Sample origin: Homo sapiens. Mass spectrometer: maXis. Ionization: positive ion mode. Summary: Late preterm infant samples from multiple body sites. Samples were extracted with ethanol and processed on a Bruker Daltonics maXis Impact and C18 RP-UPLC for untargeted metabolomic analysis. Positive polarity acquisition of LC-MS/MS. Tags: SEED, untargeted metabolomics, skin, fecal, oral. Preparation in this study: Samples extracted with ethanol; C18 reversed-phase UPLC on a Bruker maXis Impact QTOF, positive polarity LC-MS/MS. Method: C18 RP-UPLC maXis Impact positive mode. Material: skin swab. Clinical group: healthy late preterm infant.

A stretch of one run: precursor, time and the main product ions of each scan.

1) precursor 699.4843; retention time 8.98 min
- LARGE: 699.485
- SMALL: 117.093 157.122 175.134 186.127 233.179 337.102 349.183 389.256 447.303 505.341 563.377 679.471 696.479 696.977 697.471 697.957

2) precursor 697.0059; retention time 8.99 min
- LARGE: 447.300 505.342 693.464 695.464
- MEDIUM: 117.092 157.124 175.137 186.130 233.171 255.160 331.217 337.104 389.261 429.283 445.274 563.377 621.436 679.469 694.482

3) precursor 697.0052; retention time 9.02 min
- LARGE: 384.332 401.358
- MEDIUM: 87.048 157.108 175.134 233.181 331.216 337.107 349.187 389.254 390.256 447.299 505.336 563.383 621.428 665.610 679.481 693.465 694.489 695.401

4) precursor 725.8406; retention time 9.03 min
- LARGE: 723.610 725.837
- SMALL: 87.047 175.135 380.256 438.802 447.298 468.316 496.331 563.385 622.424 679.459 723.402 723.504

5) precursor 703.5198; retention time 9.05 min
- LARGE: 384.330 699.986 700.488
- MEDIUM: 365.139 385.335 401.357 665.604 700.987 701.525
- SMALL: 117.093 131.085 355.307 402.360 666.610 699.481

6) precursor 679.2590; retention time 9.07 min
- LARGE: 337.109 365.140
- MEDIUM: 366.143
- SMALL: 338.111 381.387 645.633 677.453

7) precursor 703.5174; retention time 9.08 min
- LARGE: 384.330 699.985 700.487
- MEDIUM: 365.141 385.332 401.358 665.607 700.986 701.522
- SMALL: 115.077 117.092 175.133 355.303 366.144 402.358 666.608 699.489

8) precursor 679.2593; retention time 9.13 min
- LARGE: 365.140
- MEDIUM: 337.110 366.143
- SMALL: 338.114 381.387 645.636

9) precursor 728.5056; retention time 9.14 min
- LARGE: 728.504
- MEDIUM: 725.503 725.837 726.172
- SMALL: 117.093 175.135 724.978 725.617 725.964 726.506 726.842

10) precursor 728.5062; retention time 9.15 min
- LARGE: 728.504
- MEDIUM: 725.504 725.840 726.173
- SMALL: 117.092 175.137 186.126 447.298 505.343 563.379 724.974 725.986 726.506 726.843

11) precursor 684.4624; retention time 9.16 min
- LARGE: 684.459
- MEDIUM: 366.143 367.143 381.386 645.635 646.637
- SMALL: 100.114 115.074 223.032 295.013 337.110 338.110 339.116 364.365 365.135 382.392 647.646 661.979 679.477 680.459 680.964 681.439

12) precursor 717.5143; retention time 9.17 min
- LARGE: 117.092 157.104 175.136 389.255 447.297 505.341 563.380 621.426 679.466
- MEDIUM: 186.126 233.178 313.202 331.212 429.287 438.292 448.297 467.319 506.338 564.387 619.405 680.464 715.540

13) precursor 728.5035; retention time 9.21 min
- LARGE: 728.504
- MEDIUM: 725.839
- SMALL: 99.081 175.135 186.126 313.202 337.106 389.251 447.297 505.336 563.385 621.427 679.474 725.502 726.172 726.506 726.843

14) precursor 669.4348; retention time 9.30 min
- LARGE: 669.435
- MEDIUM: 667.409
- SMALL: 646.930

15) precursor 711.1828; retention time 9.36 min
- LARGE: 108.086 117.092 175.134 365.141 366.144
- MEDIUM: 115.077 137.108 157.124 166.131 177.122 186.128 233.177 337.114 389.250 447.295 505.338 563.395 621.422 679.462 690.478 709.421 709.471

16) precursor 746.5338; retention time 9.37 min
- LARGE: 117.093 175.136 389.255 447.298 505.339 563.384 621.425 679.466 744.849
- MEDIUM: 115.076 157.106 186.126 233.177 313.202 331.213 445.283 448.299 564.384 622.433 680.470 737.508 738.519

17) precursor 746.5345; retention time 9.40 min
- LARGE: 117.092 175.135 389.256 447.297 505.341 563.386 621.425 679.470 744.849
- MEDIUM: 115.077 157.105 157.124 186.127 233.177 313.201 331.209 387.239 506.342 622.429 680.465 737.510 738.514

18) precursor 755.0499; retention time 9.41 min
- LARGE: 117.093 175.135 186.125 389.257 447.299 505.339 563.384 621.426 737.507
- MEDIUM: 117.067 157.104 157.123 176.141 215.148 331.214 337.105 371.246 448.301 506.348 679.466 752.519 753.516

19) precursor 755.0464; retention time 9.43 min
- LARGE: 175.134 186.127 389.264 505.338 563.384 564.388 621.418 679.468 737.496
- MEDIUM: 115.084 117.089 185.119 337.118 371.244 429.290 446.281 669.929 751.556 753.496

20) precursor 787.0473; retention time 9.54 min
- LARGE: 787.048
- SMALL: 117.093 157.106 175.136 206.142 215.148 331.212 337.114 389.256 447.292 505.335 563.381 621.404 622.420 679.470 784.557 785.540

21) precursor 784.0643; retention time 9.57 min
- LARGE: 389.254 447.294 505.342 563.378 621.427 679.469 725.504 726.178 737.509
- MEDIUM: 117.096 157.130 175.131 186.121 215.148 273.190 331.212 387.240 445.248 448.295 680.466 725.836 726.510

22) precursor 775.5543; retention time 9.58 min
- LARGE: 117.092 389.253 447.297 505.338 563.381 621.426 679.467
- MEDIUM: 99.083 115.077 157.106 157.123 175.134 186.126 233.177 313.200 331.211 448.303 503.320 506.340 564.381 622.424 737.505

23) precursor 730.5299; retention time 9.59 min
- LARGE: 727.476 727.977
- MEDIUM: 728.484
- SMALL: 87.049 99.083 108.087 115.077 117.092 137.110 157.121 166.128 175.133 215.154 233.178 389.254 447.298 505.349 563.380 621.420 704.475 726.844 728.976

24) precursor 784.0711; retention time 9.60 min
- LARGE: 117.093 175.135 389.257 447.304 505.341 563.382 621.430 679.464 725.504
- MEDIUM: 115.076 313.201 337.108 371.248 390.263 429.283 448.303 506.346 564.379 680.473 725.845 726.169 726.493

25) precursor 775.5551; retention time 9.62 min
- LARGE: 117.092 175.134 389.254 447.296 505.344 563.380 621.423 679.468
- MEDIUM: 115.076 157.105 186.124 233.176 255.158 313.202 331.210 387.242 448.298 503.322 506.344 622.425 737.511 738.510

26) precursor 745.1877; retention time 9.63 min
- LARGE: 745.187
- SMALL: 175.135 232.113 351.232 409.257 438.297 445.285 447.278 467.316 496.332 505.333 525.355 664.048 742.501 743.013 743.504

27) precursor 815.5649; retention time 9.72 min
- LARGE: 815.568
- SMALL: 117.092 175.136 331.206 337.108 389.255 447.298 505.336 563.385 795.552

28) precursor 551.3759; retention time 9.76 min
- LARGE: 551.373
- SMALL: 174.077 204.094 209.030 249.068 282.280 365.151 549.375

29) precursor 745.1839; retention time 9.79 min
- LARGE: 745.183
- SMALL: 87.047 117.092 157.119 337.107 380.236 380.754 409.269 409.773 438.793 447.300 467.310 467.813 475.298 496.324 496.835 505.342 525.349 554.366 563.384 679.454 737.516

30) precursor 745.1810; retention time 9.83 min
- LARGE: 745.182
- SMALL: 117.091 175.133 233.181 248.163 380.244 409.269 438.294 438.795 447.295 467.314 496.325 505.335 525.354 525.859 563.387 621.421 737.499 741.582

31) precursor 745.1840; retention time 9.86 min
- LARGE: 745.184
- SMALL: 99.082 117.091 157.123 175.134 204.088 371.241 380.248 389.245 409.269 438.289 447.290 466.301 467.310 496.333 505.334 562.374 597.313 621.416 679.469 720.015 737.516

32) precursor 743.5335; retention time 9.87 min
- LARGE: 117.093 175.134 203.094 313.201 438.283 467.309 496.330 496.839 679.469
- MEDIUM: 447.298 505.339 554.377 563.361

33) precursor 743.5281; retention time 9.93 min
- LARGE: 108.089 115.075 117.092 157.127 262.255 380.248 389.251 409.270 438.287 467.311 496.332 505.339 525.358 525.861
- MEDIUM: 174.075 203.093 261.134 563.384 583.406 679.457

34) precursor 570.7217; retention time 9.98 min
- LARGE: 570.719
- SMALL: 155.078 174.074 203.094 204.094 247.049 249.062 251.058 290.154 365.147 568.497

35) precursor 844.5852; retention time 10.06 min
- LARGE: 844.585
- SMALL: 117.094 233.177 331.231 337.114 389.259 447.293 563.382 679.450 737.504 795.535

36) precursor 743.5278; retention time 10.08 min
- LARGE: 409.270 438.285 467.305 505.338 621.424
- MEDIUM: 99.081 115.078 117.092 155.081 175.138 203.092 261.136 380.250 447.298 448.295 468.322 496.331 525.353 554.881 583.396 737.518 738.508

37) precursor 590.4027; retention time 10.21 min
- LARGE: 590.403
- SMALL: 174.073 175.070 204.095 233.114 249.060 261.137 389.252 447.298 467.312 505.337 563.391

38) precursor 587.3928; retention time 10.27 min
- LARGE: 558.021
- MEDIUM: 155.079 174.069 204.091 232.114 351.730 393.976 409.266 423.197 481.240 559.023

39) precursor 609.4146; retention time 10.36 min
- LARGE: 609.415
- SMALL: 117.093 174.075 203.096 232.115 249.064 251.063 351.223 389.251 447.298 563.377

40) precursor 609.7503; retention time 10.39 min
- LARGE: 609.751
- SMALL: 99.084 117.089 155.080 174.070 175.136 203.094 232.117 233.115 247.044 249.071 261.141 313.205 389.257 409.271 438.294 447.295 496.333 505.336 564.392

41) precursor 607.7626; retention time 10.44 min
- LARGE: 155.079 174.072 203.092 232.117 249.067 389.259 563.381
- MEDIUM: 186.128 204.091 261.138 262.136 313.200 319.181 328.186 365.158 409.272 438.289 447.284 505.322 525.360 539.277 554.378

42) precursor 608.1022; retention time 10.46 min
- LARGE: 174.072 175.135 203.095 204.092 232.114 389.252 409.269 447.296 467.310 496.332 505.342
- MEDIUM: 155.078 175.072 351.229 351.741 365.147 371.242 438.300 438.798 539.282 561.365 563.376

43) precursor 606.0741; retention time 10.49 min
- LARGE: 117.095 232.117 261.138 389.254 409.267 409.772 438.291 438.789 496.334
- MEDIUM: 155.080 174.068 186.125 203.090 204.088 233.114 351.228 380.250 380.746 429.793 447.296 467.816 505.334

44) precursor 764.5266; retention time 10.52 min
- LARGE: 764.533
- SMALL: 174.072 261.133 389.262 409.268 438.296 438.798 467.316 467.805

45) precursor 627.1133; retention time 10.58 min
- LARGE: 624.036
- SMALL: 478.001 541.015 542.015 623.035 625.038

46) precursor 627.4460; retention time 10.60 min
- LARGE: 624.037
- SMALL: 117.093 174.074 175.071 203.097 351.228 380.253 389.255 447.299 542.015 563.382 621.421 625.037

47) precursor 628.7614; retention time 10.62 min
- LARGE: 628.762
- SMALL: 117.092 155.086 174.071 175.072 203.093 232.116 233.112 261.138 313.201 331.210 389.256 409.272 409.772 438.290 438.798 447.297 448.289 505.332 525.341 563.381 621.422

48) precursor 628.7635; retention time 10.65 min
- LARGE: 628.762
- SMALL: 155.080 174.073 175.132 186.128 203.090 249.063 261.135 351.232 380.248 389.256 409.270 409.771 438.292 447.289 467.312 496.330 505.338 525.354 554.376 563.381 621.419

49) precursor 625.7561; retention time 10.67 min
- LARGE: 622.032 623.035
- MEDIUM: 540.009 624.037
- SMALL: 393.973 475.997 477.991 541.012 558.018

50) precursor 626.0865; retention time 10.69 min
- LARGE: 623.035
- MEDIUM: 624.037
- SMALL: 541.012 622.033

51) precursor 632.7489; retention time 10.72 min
- LARGE: 629.096 629.430 629.764
- MEDIUM: 630.102
- SMALL: 286.883 447.291 628.759 630.441

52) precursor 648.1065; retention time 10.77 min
- LARGE: 648.109
- MEDIUM: 337.106
- SMALL: 117.091 174.077 232.113 338.112 380.250 409.262 438.286 447.293 467.305 505.336 554.882 621.420

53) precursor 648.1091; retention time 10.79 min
- LARGE: 648.110
- MEDIUM: 337.106
- SMALL: 99.083 117.093 174.076 175.134 338.110 380.247 389.247 409.267 438.291 447.294 467.320 496.338 505.332 563.380 564.386 621.411

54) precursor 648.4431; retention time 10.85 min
- LARGE: 648.444
- SMALL: 117.091 174.074 175.069 203.095 313.200 331.213 337.106 351.226 380.246 389.252 409.270 438.292 447.297 467.311 467.809 496.334 503.318 505.332 525.352 563.370 621.420

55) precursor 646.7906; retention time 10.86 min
- LARGE: 337.107 409.262 438.290 447.291 467.312 563.385 621.417
- MEDIUM: 117.091 155.078 157.107 174.073 203.093 232.114 331.211 351.227 380.249 380.748 389.252 468.312 496.336 505.333 525.858

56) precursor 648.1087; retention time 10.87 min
- LARGE: 648.110
- SMALL: 117.092 175.133 203.095 337.104 338.106 371.245 380.246 389.251 409.268 409.768 438.291 447.294 467.313 467.810 496.333 505.336 525.351 554.373 563.379 621.423 622.425

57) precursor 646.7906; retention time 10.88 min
- LARGE: 337.106 389.248 447.292 467.314 505.339 563.375 621.426
- MEDIUM: 117.092 155.078 157.104 186.126 203.095 232.118 331.212 351.228 380.245 380.754 409.272 438.291 438.791 467.808 496.331

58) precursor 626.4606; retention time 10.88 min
- LARGE: 623.034
- MEDIUM: 624.037
- SMALL: 541.012

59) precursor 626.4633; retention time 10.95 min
- LARGE: 623.036
- MEDIUM: 624.037
- SMALL: 541.012 622.035

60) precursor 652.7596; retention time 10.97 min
- LARGE: 337.107 649.112
- MEDIUM: 338.108 649.447
- SMALL: 87.047 447.304 621.421 648.453 648.778 649.777 650.114 652.765
